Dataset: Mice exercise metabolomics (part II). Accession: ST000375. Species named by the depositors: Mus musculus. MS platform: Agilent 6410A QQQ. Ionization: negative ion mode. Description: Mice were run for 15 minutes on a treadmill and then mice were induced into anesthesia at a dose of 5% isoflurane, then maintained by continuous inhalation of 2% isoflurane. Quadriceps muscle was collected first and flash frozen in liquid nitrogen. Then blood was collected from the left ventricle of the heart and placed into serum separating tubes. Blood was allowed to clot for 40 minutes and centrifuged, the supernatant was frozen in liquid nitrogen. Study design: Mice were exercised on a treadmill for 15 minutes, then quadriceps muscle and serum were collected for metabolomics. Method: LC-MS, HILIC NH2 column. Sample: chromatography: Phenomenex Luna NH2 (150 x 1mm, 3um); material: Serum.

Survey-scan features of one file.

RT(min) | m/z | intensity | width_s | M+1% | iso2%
8.19 | 316.066 | 1.0e3 | 17 | - | -
8.19 | 136.936 | 9.6e2 | 61 | - | -
8.21 | 325.024 | 1.7e3 | 21 | - | -
8.21 | 326.033 | 1.2e3 | 15 | - | -
8.21 | 135.973 | 7.1e2 | 22 | - | -
8.22 | 806.990 | 1.1e3 | 72 | - | -
8.22 | 288.072 | 9.5e2 | 6 | - | -
8.24 | 256.240 | 1.6e3 | 6 | - | -
8.24 | 121.031 | 1.6e3 | 20 | - | -
8.24 | 233.925 | 9.1e2 | 10 | - | -
8.26 | 286.106 | 8.3e2 | 106 | - | -
8.26 | 195.039 | 8.2e2 | 22 | - | -
8.26 | 174.958 | 7.6e2 | 34 | - | -
8.26 | 313.909 | 7.3e2 | 61 | - | -
8.27 | 177.042 | 1.1e3 | 29 | - | -
8.29 | 262.062 | 8.7e2 | 7 | - | -
8.31 | 430.977 | 7.5e2 | 22 | - | -
8.32 | 330.085 | 1.1e3 | 19 | - | -
8.32 | 280.988 | 1.0e3 | 11 | - | -
8.34 | 235.183 | 1.1e3 | 49 | - | -
8.34 | 265.148 | 7.4e2 | 19 | - | -
8.36 | 271.087 | 1.4e3 | 58 | - | -
8.36 | 326.030 | 1.3e3 | 54 | - | -
8.36 | 250.042 | 1.2e3 | 16 | - | -
8.36 | 211.064 | 8.2e2 | 9 | - | -
8.41 | 160.843 | 1.2e3 | 69 | - | -
8.41 | 284.269 | 1.1e3 | 52 | - | -
8.41 | 238.052 | 7.2e2 | 6 | - | -
8.42 | 331.097 | 1.0e3 | 10 | - | -
8.42 | 332.917 | 1.0e3 | 52 | - | -
8.42 | 234.928 | 9.2e2 | 8 | - | -
8.44 | 256.238 | 1.9e3 | 50 | - | -
8.44 | 194.908 | 1.5e3 | 88 | - | -
8.44 | 211.067 | 7.4e2 | 6 | - | -
8.47 | 329.095 | 1.2e3 | 37 | - | -
8.47 | 288.069 | 1.1e3 | 81 | - | -
8.47 | 262.064 | 9.4e2 | 13 | - | -
8.47 | 261.133 | 8.6e2 | 7 | - | -
8.52 | 130.994 | 1.6e3 | 123 | - | -
8.56 | 241.219 | 1.2e3 | 39 | - | -
